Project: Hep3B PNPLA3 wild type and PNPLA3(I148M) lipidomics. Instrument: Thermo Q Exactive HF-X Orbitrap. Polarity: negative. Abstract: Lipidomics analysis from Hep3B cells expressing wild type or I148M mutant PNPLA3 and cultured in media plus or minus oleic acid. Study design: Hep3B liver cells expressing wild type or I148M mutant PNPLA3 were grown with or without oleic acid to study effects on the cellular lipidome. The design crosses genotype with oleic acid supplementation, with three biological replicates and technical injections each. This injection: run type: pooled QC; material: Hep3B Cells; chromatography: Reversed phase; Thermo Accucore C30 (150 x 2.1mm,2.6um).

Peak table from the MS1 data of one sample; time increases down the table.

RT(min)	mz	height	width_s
11.51	233.930	5.4e4	9
11.52	1500.090	1.4e5	11
11.52	1542.070	1.1e5	6
11.52	1456.035	1.1e5	4
11.54	734.688	1.1e5	9
11.54	746.432	1.1e5	11
11.54	407.169	8.7e4	9
11.54	894.547	8.2e4	12
11.54	297.162	6.4e4	4
11.54	202.637	5.0e4	6
11.55	841.522	2.0e5	7
11.55	1568.087	1.9e5	10
11.55	854.514	1.5e5	16
11.55	723.498	9.4e4	9
11.55	719.585	8.9e4	11
11.55	242.176	7.0e4	5
11.57	878.516	2.9e5	7
11.57	1499.086	2.6e5	12
11.57	1482.052	2.6e5	8
11.57	1552.058	2.4e5	7
11.57	763.592	2.1e5	12
11.57	900.498	1.6e5	8
11.57	735.582	1.5e5	18
11.57	876.499	1.4e5	11
11.57	740.145	1.4e5	7
11.57	1594.101	1.3e5	13
11.57	743.633	9.2e4	7
11.57	1592.086	8.2e4	5
11.57	1515.059	7.1e4	4
11.57	202.633	6.3e4	9
11.58	740.904	1.6e5	9
11.58	467.447	1.4e5	23
11.58	236.105	8.5e4	45
11.58	810.116	6.6e4	8
11.58	824.486	5.8e4	10
11.60	870.482	2.5e5	7
11.60	740.885	1.0e5	8
11.60	1531.087	9.6e4	11
11.60	313.239	6.8e4	11
11.61	800.546	1.9e5	13
11.61	890.592	1.2e5	4
11.61	860.584	1.0e5	17
11.61	814.501	7.9e4	6
11.61	1578.069	7.6e4	7
11.63	858.524	2.4e5	6
11.63	294.179	5.1e4	11
11.66	841.579	3.1e5	12
11.66	777.632	2.8e5	28
11.66	249.964	6.4e4	6
11.67	705.523	1.0e5	24
11.67	904.533	7.3e4	11
11.67	782.637	5.4e4	6
11.68	1589.147	8.4e4	4
11.68	239.092	6.9e4	13
11.68	212.965	6.7e4	4
11.70	1555.164	1.5e5	9
11.70	1529.146	1.2e5	8
11.70	203.060	7.2e4	8
11.70	485.000	7.2e4	34
11.71	1550.212	2.6e5	8
11.71	933.579	2.3e5	10
11.71	767.554	1.7e5	10
11.71	799.034	7.0e4	5
11.71	482.336	4.8e4	7
11.73	795.589	1.1e5	19
11.73	787.572	9.3e4	14
11.73	241.996	8.4e4	18
11.73	1539.130	5.3e4	10
11.74	797.197	1.5e5	11
11.74	1563.131	1.2e5	10
11.74	734.535	9.7e4	9
11.74	758.580	8.6e4	8
11.74	995.549	7.9e4	5
11.76	1543.165	2.6e5	11
11.76	1581.182	2.4e5	10
11.76	1551.212	2.3e5	10
11.76	927.564	1.7e5	7
11.76	676.492	1.1e5	7
11.76	1613.153	1.0e5	12
11.76	911.582	8.8e4	10
11.76	790.969	8.4e4	12
11.76	1638.164	4.8e4	7
11.77	797.519	1.6e5	5
11.77	904.607	1.4e5	16
11.77	804.209	1.4e5	8
11.77	823.550	1.1e5	6
11.77	828.144	8.0e4	10
11.77	732.548	6.9e4	5
11.79	958.534	1.1e5	9
11.79	920.517	9.3e4	21
11.79	770.566	8.1e4	11
11.79	220.877	8.0e4	17
11.79	207.144	6.7e4	13
11.79	302.832	6.6e4	14
11.79	207.149	6.1e4	9
11.80	650.498	2.4e5	6
11.80	899.567	2.0e5	8
11.80	1574.131	1.9e5	16
11.80	1612.150	1.4e5	9
11.80	828.668	1.3e5	10
11.80	1614.155	7.5e4	11
11.80	828.128	6.3e4	14
11.81	920.564	1.5e5	13
11.81	862.598	9.7e4	27
11.81	926.535	9.5e4	24
11.81	1576.135	9.2e4	16
11.81	780.536	8.5e4	5
11.81	294.179	8.1e4	24
11.81	1611.148	8.0e4	10
11.81	790.140	6.3e4	8
11.81	829.010	6.2e4	11
11.81	868.600	5.9e4	8
11.83	790.157	9.0e4	10
11.83	1493.129	8.6e4	16
11.83	203.060	6.2e4	36
11.83	829.025	6.0e4	11
11.83	311.223	4.8e4	12
11.83	207.088	4.7e4	10
11.84	708.546	2.4e5	9
11.84	794.572	1.9e5	23
11.84	223.028	1.4e5	5
11.84	964.551	1.3e5	13
11.84	807.550	7.2e4	16
11.84	426.403	5.8e4	9
11.86	1101.272	2.5e5	8
11.86	1099.271	2.0e5	9
11.86	790.627	1.5e5	10
11.86	860.552	1.1e5	16
11.86	239.059	1.1e5	9
11.86	1562.125	8.9e4	29
11.86	921.567	8.3e4	9
11.86	1525.102	7.2e4	11
11.87	875.567	2.8e5	10
11.87	731.541	2.5e5	20
11.87	1575.134	1.6e5	18
11.87	527.467	7.4e4	24
11.87	744.539	5.9e4	10
11.89	922.579	2.2e5	21
11.89	214.419	1.8e5	7
11.89	1536.109	1.4e5	18
11.89	1486.083	9.3e4	6
11.89	1600.146	8.9e4	11
11.90	849.550	3.2e5	8
11.90	810.567	2.1e5	19
11.90	1548.108	1.5e5	14
11.90	1517.135	1.3e5	19
11.90	482.336	7.4e4	16
11.90	242.176	7.1e4	34
11.90	1506.053	6.9e4	7
11.90	1498.081	5.9e4	17
11.92	894.482	1.7e5	9
11.92	1530.052	1.5e5	6
11.92	798.536	9.2e4	11
11.92	878.514	8.8e4	10
11.92	1523.089	7.3e4	8
11.92	302.829	6.3e4	20
11.92	468.451	5.4e4	10
11.93	1510.083	1.8e5	10
11.93	756.555	1.7e5	15
11.93	214.135	1.5e5	63
11.93	770.496	1.1e5	14
11.93	764.126	1.1e5	7
11.93	742.632	1.1e5	27
11.93	1556.065	7.6e4	4
11.93	852.625	6.7e4	8
11.93	1654.098	6.7e4	5
11.93	851.628	4.7e4	5
11.94	955.552	3.2e5	6
11.94	884.564	2.8e5	33
11.94	900.498	1.5e5	10
11.94	249.978	1.2e5	61
11.94	732.544	5.0e4	6
11.96	221.154	6.6e4	17
11.96	727.601	6.0e4	17
11.96	1497.069	4.6e4	6
11.97	867.596	2.4e5	23
11.97	757.558	1.1e5	13
11.97	1538.112	1.0e5	12
11.97	220.877	6.1e4	25
11.97	462.322	5.3e4	10
11.99	672.498	1.2e5	9
11.99	239.092	6.9e4	8
11.99	766.145	6.3e4	7
11.99	227.092	5.1e4	26
12.00	896.495	1.3e5	10
12.00	736.551	1.1e5	21
12.00	344.979	8.5e4	54
12.02	864.499	7.5e4	5
12.02	285.207	5.9e4	15
12.02	858.484	5.2e4	10
12.02	229.144	5.0e4	5
12.03	796.511	3.1e5	9
12.03	214.422	1.6e5	8
12.03	760.550	1.3e5	31
12.03	812.582	6.5e4	7
12.05	836.583	2.2e5	18
12.05	848.545	1.7e5	11
12.05	914.584	1.4e5	16
12.05	621.521	7.5e4	7
12.05	226.966	7.3e4	24
